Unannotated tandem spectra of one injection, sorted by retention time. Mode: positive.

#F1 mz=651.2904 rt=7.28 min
major (above 25% of base peak): [298.0733,299.0798,300.0692,367.1316]
minor (below 25%): [218.0129,301.0766,367.0872,368.1398,369.1312,429.1526]

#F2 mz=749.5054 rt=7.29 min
major (above 25% of base peak): [123.9436,175.1665,312.1944,381.0373,424.2722,482.2847,553.3845,711.3752,747.4858,749.4946]

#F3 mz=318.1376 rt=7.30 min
major (above 25% of base peak): [114.0085,116.0046,133.0993,141.0196,143.0182,146.0740,178.1216]
minor (below 25%): [105.0636,135.1087,161.0934]

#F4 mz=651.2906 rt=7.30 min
major (above 25% of base peak): [298.0730,299.0784,300.0693,301.0714,302.0666,367.1279,369.1282]
minor (below 25%): [112.1104,158.9836,218.0128]

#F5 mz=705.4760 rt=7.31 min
major (above 25% of base peak): [705.4670]
minor (below 25%): [170.9977,184.8891,187.0279,330.8762,332.8668,554.4008,590.2806,661.5394,702.4073]

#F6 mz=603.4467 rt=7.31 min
major (above 25% of base peak): [115.0739,133.0827,199.0926,209.1125,275.1995,365.2931,438.2798,563.2842,601.3431,603.4434]

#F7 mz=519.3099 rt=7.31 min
major (above 25% of base peak): [189.1654,244.8408,261.0913,364.8291,390.8122,479.3212,479.3856,485.8578,517.2891,519.3060]

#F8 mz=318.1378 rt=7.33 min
major (above 25% of base peak): [114.0100,116.0040,132.0470,133.1012,134.1042,141.0196,146.0682,148.0796,150.0943,243.1620]

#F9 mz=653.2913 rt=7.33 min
major (above 25% of base peak): [218.0130,298.0764,299.0736,300.0730,301.0790,367.1325,369.1252,651.3970]
minor (below 25%): [112.1080,220.0118]

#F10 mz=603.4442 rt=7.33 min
major (above 25% of base peak): [145.1035,158.1090,164.1056,186.8865,203.1404,301.1422,419.4646,437.7010,601.7046,603.4442]

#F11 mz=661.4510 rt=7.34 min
major (above 25% of base peak): [661.4451]
minor (below 25%): [184.8892,313.1834,329.2419,398.3163,441.5153,496.2733,583.3860,611.4646,615.3738]

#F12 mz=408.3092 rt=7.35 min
major (above 25% of base peak): [123.0655,165.0895,177.1610,191.1801,208.8796,236.1554,238.1631,248.1659,250.1752,354.1648]

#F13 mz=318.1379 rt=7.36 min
major (above 25% of base peak): [114.0098,141.0211]
minor (below 25%): [60.9760,116.0094,133.1008,142.0244,143.0165,161.0926,162.0988,178.1189]

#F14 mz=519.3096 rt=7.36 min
major (above 25% of base peak): [243.1365,481.3469,516.3966,517.3988,519.3051]
minor (below 25%): [340.1437,420.2272,479.3205,479.3375,505.4745]

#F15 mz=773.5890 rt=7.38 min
major (above 25% of base peak): [219.1725,773.5856]
minor (below 25%): [163.1082,220.1772,249.1274,291.1762,303.1771,453.2735,509.3429,510.3492]

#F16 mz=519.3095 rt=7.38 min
major (above 25% of base peak): [189.0668,201.1198,238.1906,252.1227,502.2797,516.4022,517.3679,517.4018,517.4084,519.3018]

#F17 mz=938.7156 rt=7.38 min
major (above 25% of base peak): [313.1797,553.3892,554.3892]
minor (below 25%): [263.1972,313.0001,314.1879,463.1235,496.2924,555.4103,654.4272]

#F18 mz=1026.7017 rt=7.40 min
major (above 25% of base peak): [313.1785,553.3889,554.3877]
minor (below 25%): [263.1956,264.2027,314.1829,315.1832,496.2911,497.2895,555.3890]

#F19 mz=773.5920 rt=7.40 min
major (above 25% of base peak): [219.1720,220.1748,773.5823]
minor (below 25%): [203.1434,249.1230,305.1877,453.2707,496.2904,509.3365,511.3564]

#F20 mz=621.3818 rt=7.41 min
major (above 25% of base peak): [261.7123,278.0929,301.2076,462.2714,551.3259,618.3443,618.4247,619.4008,619.4367,619.4813]

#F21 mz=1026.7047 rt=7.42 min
major (above 25% of base peak): [313.1779,553.3876,554.3857]
minor (below 25%): [263.1856,314.1775,315.1704,316.1877,496.2876,555.3969,556.3952]

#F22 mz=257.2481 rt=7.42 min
major (above 25% of base peak): [62.9058,156.0781,171.0965,184.1158,185.1356,186.1279,198.1247,223.1293,224.1294,226.1244]

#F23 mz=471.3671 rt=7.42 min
major (above 25% of base peak): [250.0601,306.1205,362.1847,471.3608]
minor (below 25%): [119.0838,144.0789,215.1858,250.0190,251.0618,469.3499]

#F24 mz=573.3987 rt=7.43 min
major (above 25% of base peak): [573.3928]
minor (below 25%): [147.0856,219.1779,240.0957,362.1877,482.3016,536.3874,553.4026,570.4346,571.3192]

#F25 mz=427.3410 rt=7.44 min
major (above 25% of base peak): [121.0315,130.9946,170.0102,190.0507,245.1119,271.2156,300.2275,427.3359]
minor (below 25%): [131.0766,319.6731]

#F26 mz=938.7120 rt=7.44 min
major (above 25% of base peak): [313.1783,553.3897]
minor (below 25%): [145.9102,195.7674,314.1809,411.2906,455.0083,553.4921,554.3875,934.6395]

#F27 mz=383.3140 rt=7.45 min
major (above 25% of base peak): [107.1055,109.1025,124.1165,175.0664,187.0062,212.1428,236.9083,245.9228,316.1421,383.3174]

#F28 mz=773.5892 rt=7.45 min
major (above 25% of base peak): [219.1713,220.1789,773.5858]
minor (below 25%): [155.0679,216.0628,224.0611,313.1786,316.1951,457.2911,702.7746]

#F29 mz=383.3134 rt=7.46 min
major (above 25% of base peak): [54.0125,102.0881,135.9964,137.1315,187.0091,210.1300,238.1110,248.0312,329.0540,383.3106]

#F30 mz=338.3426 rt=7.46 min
major (above 25% of base peak): [64.9012,107.0808,114.0919,121.0995,142.1268,175.1235,185.1188,218.0835,223.0822,256.2642]

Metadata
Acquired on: maXis
Run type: standard
Dose: 10 µM
Extract: methanol
Project: NIH Pharmacologically Active Library
